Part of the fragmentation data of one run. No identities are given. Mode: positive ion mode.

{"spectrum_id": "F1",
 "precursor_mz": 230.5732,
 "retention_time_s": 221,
 "data": [[77.039, 83], [95.049, 120], [105.034, 1000], [106.037, 96], [117.002, 36], [149.060, 485], [150.064, 73], [160.992, 165], [163.028, 66], [179.003, 357], [180.007, 32], [181.039, 40], [197.013, 614], [198.016, 52], [215.024, 845], [216.028, 83]]}

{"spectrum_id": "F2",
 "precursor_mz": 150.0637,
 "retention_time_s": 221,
 "data": [[77.039, 241], [95.049, 281], [105.035, 1000], [106.038, 81]]}

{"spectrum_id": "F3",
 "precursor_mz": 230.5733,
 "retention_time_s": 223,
 "data": [[77.039, 81], [95.049, 102], [105.034, 1000], [106.037, 96], [117.001, 36], [145.018, 33], [149.060, 483], [150.063, 67], [160.992, 169], [163.029, 62], [179.003, 362], [181.040, 30], [197.013, 573], [198.017, 54], [215.024, 795], [216.027, 66]]}

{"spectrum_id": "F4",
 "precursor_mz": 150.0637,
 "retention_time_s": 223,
 "data": [[77.039, 214], [95.050, 282], [105.035, 1000], [106.039, 81]]}

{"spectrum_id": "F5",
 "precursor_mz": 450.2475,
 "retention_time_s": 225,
 "data": [[89.060, 73], [105.034, 16], [133.086, 91], [144.078, 47], [166.090, 16], [177.114, 65], [181.049, 12], [196.086, 14], [207.057, 17], [211.078, 15], [215.024, 16], [218.099, 14], [221.142, 16], [231.090, 16], [233.076, 22], [240.113, 22], [251.082, 36], [257.072, 15], [275.083, 25], [277.097, 26], [321.124, 17], [425.225, 23], [425.727, 16], [447.240, 251], [447.742, 167], [448.242, 59], [448.743, 16], [450.248, 1000]]}

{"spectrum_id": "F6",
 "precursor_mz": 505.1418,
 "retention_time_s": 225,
 "data": [[105.034, 172], [179.003, 191], [181.050, 944], [197.014, 415], [211.077, 402], [215.023, 703], [233.080, 463], [237.092, 168], [249.113, 251], [253.123, 189], [267.056, 786], [279.141, 668], [285.066, 1000], [293.138, 419], [293.175, 260], [295.051, 653], [295.154, 238], [297.150, 181], [301.099, 219], [313.061, 496], [314.062, 160], [339.107, 160], [399.078, 474], [417.091, 195], [493.267, 213], [502.273, 420], [502.770, 221], [503.278, 346]]}

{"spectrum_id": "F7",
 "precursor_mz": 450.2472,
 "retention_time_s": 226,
 "data": [[89.060, 141], [105.035, 21], [133.086, 134], [144.078, 51], [177.113, 69], [180.105, 21], [181.053, 23], [196.085, 25], [207.056, 26], [211.075, 28], [218.100, 21], [221.141, 27], [229.078, 20], [233.076, 53], [240.111, 30], [247.086, 28], [249.149, 22], [251.082, 48], [277.098, 38], [301.096, 46], [425.227, 39], [425.722, 20], [433.217, 20], [435.228, 20], [447.240, 317], [447.740, 181], [448.241, 84], [450.248, 1000]]}

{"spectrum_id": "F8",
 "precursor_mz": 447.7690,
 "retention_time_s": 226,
 "data": [[89.059, 982], [102.068, 143], [124.080, 164], [133.086, 1000], [144.078, 367], [149.059, 163], [177.113, 608], [181.050, 251], [211.074, 168], [218.099, 182], [233.079, 776], [234.083, 388], [235.088, 347], [237.110, 165], [240.109, 146], [247.088, 266], [251.084, 225], [251.175, 151], [259.117, 304], [277.099, 263], [301.097, 221], [321.124, 164], [371.121, 188], [425.224, 203], [445.240, 475], [445.310, 143], [446.170, 174], [446.254, 261]]}

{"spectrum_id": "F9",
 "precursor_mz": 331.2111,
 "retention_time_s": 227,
 "data": [[95.049, 9], [105.034, 79], [107.049, 8], [107.085, 7], [123.082, 9], [123.117, 10], [135.081, 8], [145.103, 9], [149.060, 202], [150.064, 28], [151.112, 8], [181.052, 12], [197.014, 12], [199.068, 12], [211.076, 24], [215.025, 11], [217.077, 10], [229.077, 13], [247.085, 21], [255.105, 12], [257.106, 10], [267.056, 8], [273.102, 11], [283.089, 13], [301.097, 39], [311.063, 9], [329.194, 57], [331.212, 1000]]}

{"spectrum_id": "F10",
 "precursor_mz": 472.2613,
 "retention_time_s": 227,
 "data": [[89.060, 89], [133.087, 92], [144.078, 42], [166.091, 27], [177.113, 57], [182.093, 13], [218.100, 16], [221.140, 13], [233.080, 64], [240.113, 13], [251.081, 25], [261.112, 36], [262.124, 13], [263.126, 24], [265.143, 49], [267.158, 13], [277.097, 19], [301.098, 28], [345.183, 74], [346.186, 12], [347.173, 29], [447.239, 17], [459.230, 24], [469.254, 210], [469.754, 136], [470.255, 62], [470.758, 14], [472.262, 1000]]}

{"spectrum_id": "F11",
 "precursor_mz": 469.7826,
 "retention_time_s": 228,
 "data": [[89.060, 628], [133.087, 1000], [144.078, 324], [156.078, 85], [166.091, 144], [177.113, 558], [182.093, 103], [196.086, 88], [211.077, 91], [221.139, 141], [233.076, 167], [240.112, 96], [251.080, 107], [261.112, 152], [262.122, 96], [267.124, 106], [277.098, 116], [283.089, 115], [291.102, 81], [301.097, 213], [319.106, 83], [344.175, 321], [345.181, 499], [346.186, 88], [347.174, 218], [447.240, 160], [467.264, 436], [468.259, 192]]}

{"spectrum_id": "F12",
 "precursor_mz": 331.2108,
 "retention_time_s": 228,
 "data": [[105.033, 197], [129.071, 66], [137.060, 221], [149.060, 620], [150.064, 76], [151.077, 130], [161.061, 48], [191.063, 48], [192.048, 47], [195.081, 62], [209.070, 90], [211.076, 74], [221.062, 53], [221.097, 67], [223.077, 49], [225.089, 96], [227.108, 105], [249.091, 52], [253.089, 113], [253.123, 83], [255.105, 52], [267.103, 59], [285.113, 84], [301.099, 48], [311.064, 98], [316.159, 59], [329.193, 94], [331.211, 1000]]}

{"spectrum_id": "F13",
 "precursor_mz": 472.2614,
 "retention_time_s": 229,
 "data": [[89.061, 100], [133.087, 107], [144.077, 24], [166.087, 30], [177.114, 53], [180.103, 41], [181.051, 25], [211.077, 24], [215.026, 21], [233.079, 123], [251.083, 23], [257.074, 23], [261.109, 69], [263.125, 21], [265.142, 74], [311.064, 28], [329.073, 34], [345.184, 321], [346.186, 68], [347.175, 44], [429.088, 33], [447.099, 122], [448.105, 29], [459.233, 26], [469.253, 193], [469.756, 101], [470.264, 98], [472.262, 1000]]}

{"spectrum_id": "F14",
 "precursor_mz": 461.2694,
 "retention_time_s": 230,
 "data": [[133.089, 50], [144.066, 58], [167.071, 52], [180.103, 99], [192.045, 64], [211.075, 75], [215.022, 57], [233.080, 1000], [234.083, 119], [247.084, 47], [249.111, 76], [249.148, 233], [250.150, 49], [251.127, 60], [251.162, 80], [285.068, 50], [285.111, 45], [289.097, 48], [311.062, 105], [329.072, 49], [383.085, 51], [385.051, 101], [414.304, 53], [458.254, 46], [458.296, 65], [459.189, 55], [459.251, 63], [459.298, 70]]}

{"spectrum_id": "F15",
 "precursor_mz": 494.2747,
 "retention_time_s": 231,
 "data": [[89.060, 42], [133.086, 59], [137.059, 9], [144.078, 29], [149.061, 8], [166.091, 13], [177.114, 34], [180.102, 10], [181.050, 13], [207.053, 7], [211.075, 10], [215.021, 9], [218.100, 6], [221.140, 7], [233.078, 12], [251.080, 10], [267.053, 6], [267.158, 10], [277.096, 12], [283.152, 11], [311.083, 7], [341.092, 7], [385.055, 9], [469.250, 11], [491.266, 117], [491.767, 71], [492.269, 45], [494.275, 1000]]}

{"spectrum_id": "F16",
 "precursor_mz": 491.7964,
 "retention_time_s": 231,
 "data": [[89.060, 736], [124.082, 130], [133.086, 1000], [134.091, 106], [144.078, 333], [166.091, 134], [177.114, 519], [180.105, 127], [188.107, 110], [207.058, 108], [211.077, 150], [215.024, 118], [221.141, 172], [233.079, 153], [240.114, 127], [267.159, 152], [277.103, 126], [281.171, 152], [283.152, 168], [285.068, 167], [293.157, 163], [303.116, 110], [303.145, 408], [311.074, 133], [341.096, 139], [489.270, 459], [490.214, 131], [490.276, 206]]}

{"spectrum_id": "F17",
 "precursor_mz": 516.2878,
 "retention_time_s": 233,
 "data": [[89.060, 39], [133.087, 64], [134.091, 7], [144.078, 36], [166.091, 14], [177.113, 39], [188.106, 6], [196.087, 7], [221.141, 12], [233.079, 12], [240.112, 7], [251.083, 8], [277.104, 26], [285.069, 7], [305.137, 15], [307.154, 6], [385.193, 6], [397.333, 20], [415.343, 7], [491.268, 10], [495.297, 20], [496.299, 11], [513.280, 105], [513.782, 65], [514.223, 6], [514.281, 38], [514.777, 8], [516.289, 1000]]}

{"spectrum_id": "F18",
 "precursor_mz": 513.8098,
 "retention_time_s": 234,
 "data": [[89.060, 777], [112.076, 182], [133.087, 1000], [144.078, 374], [166.092, 187], [177.113, 595], [180.102, 150], [181.049, 178], [221.138, 174], [233.079, 340], [240.114, 125], [277.106, 237], [303.123, 180], [305.139, 530], [318.173, 578], [353.178, 218], [357.187, 134], [385.192, 121], [386.246, 204], [396.330, 415], [414.337, 314], [494.298, 464], [495.303, 203], [511.254, 257], [511.300, 337], [512.231, 207], [512.258, 202], [512.304, 354]]}

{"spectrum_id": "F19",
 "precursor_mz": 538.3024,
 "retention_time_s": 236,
 "data": [[89.060, 48], [126.092, 7], [133.087, 64], [144.078, 40], [166.092, 19], [177.113, 46], [180.102, 9], [188.104, 9], [211.077, 13], [221.141, 12], [225.108, 7], [233.079, 8], [236.129, 10], [240.115, 6], [251.079, 6], [277.103, 16], [290.116, 6], [337.106, 10], [377.146, 6], [415.226, 43], [416.231, 8], [535.294, 104], [535.794, 57], [536.291, 46], [536.795, 5], [538.303, 1000]]}

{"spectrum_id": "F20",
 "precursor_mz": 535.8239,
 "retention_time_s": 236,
 "data": [[80.056, 70], [89.061, 638], [102.068, 68], [107.048, 62], [124.081, 111], [131.071, 62], [133.087, 1000], [134.090, 90], [144.079, 345], [155.101, 92], [166.091, 213], [177.114, 535], [178.118, 60], [180.102, 114], [188.104, 105], [211.076, 122], [221.141, 101], [225.110, 220], [233.079, 112], [267.159, 73], [277.098, 178], [337.107, 103], [347.171, 195], [415.224, 164], [429.237, 63], [465.256, 65], [533.298, 408], [534.299, 258]]}

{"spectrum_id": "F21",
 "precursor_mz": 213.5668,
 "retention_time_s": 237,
 "data": [[77.040, 112], [81.070, 30], [84.960, 48], [95.050, 169], [105.034, 1000], [106.037, 145], [107.050, 41], [143.026, 107], [149.061, 431], [150.063, 88], [151.025, 55], [152.032, 812], [152.064, 50], [153.069, 50], [161.038, 224], [165.072, 76], [171.035, 44], [175.031, 43], [181.066, 39], [184.048, 68], [187.031, 33], [189.047, 38], [191.061, 37], [193.043, 41], [195.081, 36], [197.014, 35], [209.058, 31], [211.068, 36]]}

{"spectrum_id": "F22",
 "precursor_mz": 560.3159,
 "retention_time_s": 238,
 "data": [[89.060, 43], [133.087, 64], [144.078, 41], [166.092, 24], [177.114, 44], [180.103, 9], [188.103, 14], [211.076, 10], [221.142, 14], [233.078, 9], [249.145, 11], [259.088, 13], [277.099, 36], [305.139, 9], [335.089, 7], [337.108, 41], [338.112, 7], [349.166, 8], [349.198, 8], [351.184, 8], [357.163, 7], [557.250, 9], [557.307, 79], [557.811, 47], [558.232, 9], [558.311, 21], [558.811, 8], [560.317, 1000]]}

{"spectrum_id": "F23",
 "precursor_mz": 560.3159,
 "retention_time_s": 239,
 "data": [[89.060, 69], [107.051, 13], [133.087, 110], [144.079, 36], [149.060, 12], [166.091, 41], [177.114, 62], [180.106, 20], [221.137, 18], [233.079, 24], [249.149, 31], [259.088, 36], [261.102, 13], [277.098, 71], [337.108, 119], [338.113, 15], [347.186, 11], [349.167, 21], [349.199, 15], [351.182, 21], [357.161, 16], [373.170, 11], [375.182, 17], [557.305, 116], [557.808, 47], [558.241, 21], [558.307, 33], [560.316, 1000]]}

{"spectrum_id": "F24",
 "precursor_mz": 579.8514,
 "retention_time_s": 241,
 "data": [[89.060, 108], [133.087, 183], [144.079, 56], [166.091, 54], [177.113, 111], [211.078, 35], [255.214, 34], [267.158, 60], [337.109, 50], [349.216, 63], [577.297, 1000], [578.301, 427]]}

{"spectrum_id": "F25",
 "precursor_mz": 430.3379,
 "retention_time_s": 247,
 "data": [[100.077, 22], [126.092, 8], [128.072, 213], [129.075, 12], [135.118, 7], [140.108, 18], [145.103, 7], [147.120, 11], [156.104, 19], [159.119, 7], [161.134, 40], [233.080, 8], [255.215, 29], [273.225, 37], [274.227, 7], [325.079, 7], [385.194, 7], [401.145, 11], [412.327, 16], [430.338, 1000]]}

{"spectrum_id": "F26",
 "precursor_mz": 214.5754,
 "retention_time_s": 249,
 "data": [[84.961, 35], [105.038, 60], [106.037, 34], [107.051, 37], [133.019, 33], [134.023, 56], [143.027, 138], [152.033, 1000], [153.072, 38], [156.033, 38], [161.038, 263], [163.042, 36], [164.051, 35], [165.041, 152], [165.071, 53], [172.049, 154], [181.057, 34], [194.074, 44], [211.078, 50]]}

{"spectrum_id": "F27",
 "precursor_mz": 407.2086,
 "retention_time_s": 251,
 "data": [[109.103, 60], [123.043, 51], [136.113, 48], [149.098, 56], [159.117, 65], [164.106, 59], [168.102, 52], [180.104, 88], [211.076, 242], [212.081, 54], [233.082, 203], [235.135, 53], [236.129, 49], [245.097, 53], [247.088, 128], [251.128, 818], [251.176, 48], [252.132, 139], [257.043, 80], [263.109, 114], [293.141, 157], [353.251, 71], [362.178, 127], [389.203, 91], [404.245, 82], [405.198, 292], [405.234, 442], [407.208, 1000]]}

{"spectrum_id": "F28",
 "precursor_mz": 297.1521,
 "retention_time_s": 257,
 "data": [[166.147, 47], [179.156, 34], [181.066, 56], [183.083, 49], [191.088, 49], [194.073, 45], [195.081, 78], [197.015, 42], [199.077, 161], [209.098, 63], [211.077, 235], [212.081, 36], [215.025, 62], [219.083, 141], [223.078, 148], [233.099, 43], [237.094, 302], [238.098, 78], [249.236, 50], [250.102, 41], [251.108, 44], [261.129, 48], [277.231, 642], [278.234, 149], [279.140, 151], [295.192, 74], [295.242, 1000], [297.151, 81]]}

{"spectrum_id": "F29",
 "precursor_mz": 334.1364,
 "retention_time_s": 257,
 "data": [[95.050, 46], [105.035, 358], [149.061, 1000], [150.066, 115], [153.021, 50], [172.050, 49], [179.003, 57], [181.069, 55], [186.066, 127], [195.072, 107], [197.015, 63], [199.076, 187], [204.052, 46], [211.077, 270], [213.093, 104], [215.028, 68], [219.082, 56], [223.076, 171], [225.096, 73], [233.100, 71], [237.094, 186], [238.100, 70], [261.131, 89], [279.142, 190], [290.214, 93], [297.154, 73], [325.075, 83], [327.094, 63]]}

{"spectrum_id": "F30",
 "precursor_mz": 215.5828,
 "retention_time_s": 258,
 "data": [[105.040, 63], [107.048, 76], [128.063, 70], [143.026, 131], [151.025, 62], [152.033, 1000], [152.061, 73], [153.040, 168], [153.066, 66], [155.039, 61], [158.032, 192], [159.041, 136], [161.038, 168], [165.041, 117], [165.071, 62], [167.039, 148], [168.051, 115], [172.048, 177], [174.044, 89], [177.058, 230], [181.064, 253], [183.082, 67], [186.064, 255], [194.076, 281], [195.078, 269], [199.081, 72], [207.082, 79], [211.078, 84]]}

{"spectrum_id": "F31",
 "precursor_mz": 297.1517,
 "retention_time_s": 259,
 "data": [[165.072, 45], [166.148, 47], [181.067, 53], [183.082, 41], [191.088, 46], [194.075, 48], [195.081, 60], [199.078, 211], [209.100, 65], [211.077, 261], [212.080, 47], [215.025, 51], [219.082, 155], [220.089, 46], [223.077, 166], [225.094, 51], [233.098, 44], [237.093, 354], [238.096, 65], [249.235, 64], [251.108, 38], [261.130, 59], [277.230, 692], [278.234, 146], [279.141, 149], [295.193, 91], [295.242, 1000], [297.151, 81]]}

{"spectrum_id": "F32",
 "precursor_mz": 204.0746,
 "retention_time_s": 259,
 "data": [[98.977, 70], [138.034, 106], [143.026, 311], [144.061, 95], [146.024, 58], [147.038, 82], [151.026, 74], [152.032, 1000], [152.059, 80], [153.041, 89], [154.034, 76], [155.038, 123], [160.031, 66], [161.038, 255], [162.046, 61], [164.032, 71], [165.038, 106], [165.071, 209], [166.081, 93], [168.056, 87], [174.044, 61], [181.067, 190], [183.086, 64], [184.050, 172], [193.058, 74], [194.075, 323], [195.081, 223], [197.068, 64]]}

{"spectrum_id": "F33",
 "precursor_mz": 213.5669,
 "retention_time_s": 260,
 "data": [[77.039, 54], [84.960, 51], [95.050, 43], [105.035, 465], [106.038, 79], [134.022, 60], [138.033, 32], [143.027, 150], [149.060, 143], [150.063, 37], [152.032, 1000], [152.062, 34], [153.069, 43], [154.077, 40], [159.040, 32], [161.038, 309], [165.039, 43], [165.070, 74], [166.125, 46], [168.058, 35], [175.042, 32], [181.065, 51], [184.048, 174], [193.053, 42], [194.075, 151], [195.082, 44], [207.083, 39], [211.077, 66]]}

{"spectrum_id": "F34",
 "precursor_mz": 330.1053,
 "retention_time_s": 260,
 "data": [[95.086, 47], [105.035, 161], [125.060, 78], [149.061, 564], [150.064, 41], [152.032, 185], [155.088, 46], [161.036, 69], [181.124, 71], [183.082, 115], [184.048, 104], [191.107, 60], [193.055, 110], [195.081, 42], [209.119, 257], [211.077, 1000], [212.080, 158], [239.056, 52], [259.123, 56], [277.135, 50], [280.079, 62], [285.047, 62], [287.062, 161], [293.122, 45], [297.047, 201], [305.075, 43], [315.058, 198], [330.105, 66]]}

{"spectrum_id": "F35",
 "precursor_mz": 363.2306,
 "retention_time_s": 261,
 "data": [[126.092, 66], [138.093, 50], [178.125, 96], [180.103, 1000], [181.107, 124], [211.079, 42], [220.135, 90], [238.145, 56], [361.202, 46]]}

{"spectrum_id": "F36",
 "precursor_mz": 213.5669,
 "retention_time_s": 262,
 "data": [[77.039, 61], [84.960, 73], [91.054, 45], [93.071, 46], [95.050, 132], [100.076, 43], [105.034, 730], [106.037, 96], [107.085, 56], [119.086, 46], [135.117, 58], [138.035, 56], [143.028, 163], [149.061, 146], [150.064, 58], [152.032, 1000], [153.037, 67], [153.070, 43], [161.037, 245], [165.071, 121], [181.068, 66], [183.082, 62], [184.048, 228], [193.053, 105], [194.074, 107], [195.082, 76], [207.080, 46], [211.077, 53]]}

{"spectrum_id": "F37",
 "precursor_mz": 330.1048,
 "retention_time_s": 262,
 "data": [[105.035, 132], [144.139, 235], [149.061, 490], [152.033, 135], [155.086, 55], [161.038, 51], [183.082, 126], [184.047, 52], [193.055, 59], [209.119, 71], [211.077, 1000], [212.081, 146], [223.104, 68], [225.093, 70], [241.113, 274], [259.124, 745], [260.128, 84], [269.052, 65], [277.136, 268], [279.036, 47], [280.079, 77], [285.046, 78], [287.062, 142], [293.120, 48], [297.047, 160], [305.070, 48], [315.056, 180], [330.103, 52]]}

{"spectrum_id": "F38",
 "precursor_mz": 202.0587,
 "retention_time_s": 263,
 "data": [[81.073, 61], [91.055, 61], [105.046, 54], [107.084, 47], [138.034, 72], [143.001, 75], [143.027, 140], [147.043, 125], [152.032, 1000], [153.037, 68], [153.071, 84], [158.972, 171], [161.037, 228], [165.070, 90], [174.986, 55], [175.033, 60], [176.982, 318], [184.049, 145], [185.056, 55], [193.053, 94], [194.073, 109], [194.993, 101], [195.080, 73]]}

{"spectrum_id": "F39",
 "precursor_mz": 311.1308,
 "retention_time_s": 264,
 "data": [[93.071, 33], [105.032, 86], [107.085, 45], [109.102, 39], [125.060, 41], [125.098, 69], [147.121, 34], [149.061, 142], [153.071, 33], [155.087, 92], [165.072, 81], [179.002, 34], [183.081, 198], [185.043, 39], [190.125, 50], [197.014, 35], [211.021, 47], [211.078, 1000], [212.081, 149], [215.025, 36], [225.092, 48], [229.030, 104], [243.139, 42], [261.158, 56], [291.246, 95], [309.171, 72], [309.208, 49], [309.256, 605]]}

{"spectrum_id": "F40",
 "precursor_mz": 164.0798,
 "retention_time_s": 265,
 "data": [[77.039, 244], [95.050, 262], [105.035, 1000], [106.038, 100]]}

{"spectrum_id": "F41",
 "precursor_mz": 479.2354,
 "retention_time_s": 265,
 "data": [[104.107, 81], [105.035, 86], [163.076, 303], [179.005, 105], [180.100, 96], [184.074, 171], [197.014, 164], [211.078, 141], [215.023, 196], [223.100, 135], [241.113, 345], [259.123, 1000], [260.126, 137], [261.113, 269], [262.117, 117], [267.159, 172], [277.134, 665], [278.138, 115], [295.147, 89], [313.101, 77], [359.170, 101], [380.333, 138], [382.350, 122], [465.337, 77], [476.268, 157], [476.328, 164], [477.253, 435], [479.239, 565]]}

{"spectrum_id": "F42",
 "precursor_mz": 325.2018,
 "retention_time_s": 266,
 "data": [[93.070, 51], [105.034, 36], [109.065, 33], [121.101, 31], [131.088, 35], [135.081, 31], [160.992, 138], [165.092, 31], [179.003, 415], [180.103, 72], [197.014, 764], [198.019, 35], [211.072, 37], [215.024, 1000], [216.030, 94], [217.026, 30], [233.037, 67], [241.112, 35], [247.084, 32], [259.125, 168], [277.133, 47], [295.083, 40], [313.095, 31], [323.083, 33], [323.186, 84], [323.234, 32], [325.200, 158]]}

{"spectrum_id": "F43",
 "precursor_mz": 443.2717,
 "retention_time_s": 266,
 "data": [[95.087, 72], [105.031, 76], [125.062, 88], [131.087, 72], [137.061, 88], [149.061, 88], [150.092, 295], [161.133, 91], [163.077, 98], [180.103, 314], [197.011, 102], [211.075, 148], [215.024, 107], [233.080, 1000], [234.085, 156], [236.095, 136], [257.111, 77], [259.119, 78], [261.112, 507], [262.113, 79], [309.114, 87], [315.212, 91], [353.107, 129], [424.288, 71], [430.336, 146], [440.281, 80], [440.319, 135], [441.262, 152]]}

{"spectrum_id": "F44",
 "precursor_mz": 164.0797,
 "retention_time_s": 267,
 "data": [[77.039, 191], [78.044, 32], [95.049, 205], [105.035, 1000], [106.038, 77]]}

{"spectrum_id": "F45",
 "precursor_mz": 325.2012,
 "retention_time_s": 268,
 "data": [[79.056, 45], [93.070, 45], [105.033, 64], [107.087, 56], [119.085, 54], [147.119, 46], [149.096, 65], [151.076, 75], [160.992, 116], [179.003, 312], [180.104, 73], [197.014, 502], [211.074, 42], [215.024, 767], [216.028, 90], [219.057, 49], [231.089, 47], [233.033, 43], [239.097, 156], [257.108, 396], [259.125, 57], [275.118, 1000], [276.122, 88], [305.225, 49], [306.212, 42], [323.184, 122], [323.232, 51], [325.203, 212]]}

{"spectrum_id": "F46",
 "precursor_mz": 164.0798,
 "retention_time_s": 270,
 "data": [[77.039, 202], [95.049, 273], [105.035, 1000], [106.039, 91]]}

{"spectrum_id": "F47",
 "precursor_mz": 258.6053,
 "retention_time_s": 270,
 "data": [[77.040, 35], [95.050, 50], [105.034, 1000], [106.037, 94], [160.992, 116], [163.077, 344], [164.080, 43], [179.003, 261], [197.013, 453], [211.029, 46], [215.024, 631], [216.028, 50], [229.040, 31], [233.035, 36]]}

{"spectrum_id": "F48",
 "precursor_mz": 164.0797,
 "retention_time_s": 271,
 "data": [[77.039, 188], [95.049, 274], [105.035, 1000], [106.039, 79]]}

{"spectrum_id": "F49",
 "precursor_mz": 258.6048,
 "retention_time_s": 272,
 "data": [[77.039, 38], [95.049, 50], [105.034, 1000], [106.038, 92], [160.992, 124], [163.076, 321], [164.080, 53], [179.003, 279], [197.014, 472], [198.017, 44], [215.024, 711], [216.027, 72], [229.040, 41], [233.034, 35]]}

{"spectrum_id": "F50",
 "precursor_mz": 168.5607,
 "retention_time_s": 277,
 "data": [[56.967, 32], [77.041, 195], [84.961, 153], [95.049, 334], [96.051, 37], [105.035, 1000], [106.042, 46], [112.991, 241], [115.007, 165], [131.002, 310], [133.018, 149], [147.031, 30], [149.014, 176], [151.028, 97], [167.023, 42]]}

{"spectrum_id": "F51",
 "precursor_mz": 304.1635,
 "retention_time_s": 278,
 "data": [[105.034, 359], [160.992, 174], [173.049, 78], [179.003, 335], [189.045, 79], [191.060, 184], [197.014, 713], [198.017, 51], [199.065, 56], [207.056, 77], [209.071, 117], [211.064, 79], [213.081, 78], [215.024, 1000], [216.027, 80], [217.075, 122], [229.077, 280], [231.091, 195], [233.035, 73], [243.092, 82], [247.087, 469], [251.097, 139], [253.112, 84], [269.108, 361], [271.123, 134], [287.119, 489], [288.120, 55], [295.087, 125]]}

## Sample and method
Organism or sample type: Homo sapiens
Instrument: impact
Run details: clinical group: healthy; method: C18 reverse phase, positive ESI, Bruker Maxis Impact; extract: methanol-water (1:1); material: feces
Project: SEED Grants - - Fecal
Tags: GNPS, SEED Grants, Metabolomics, Fecal
Accession: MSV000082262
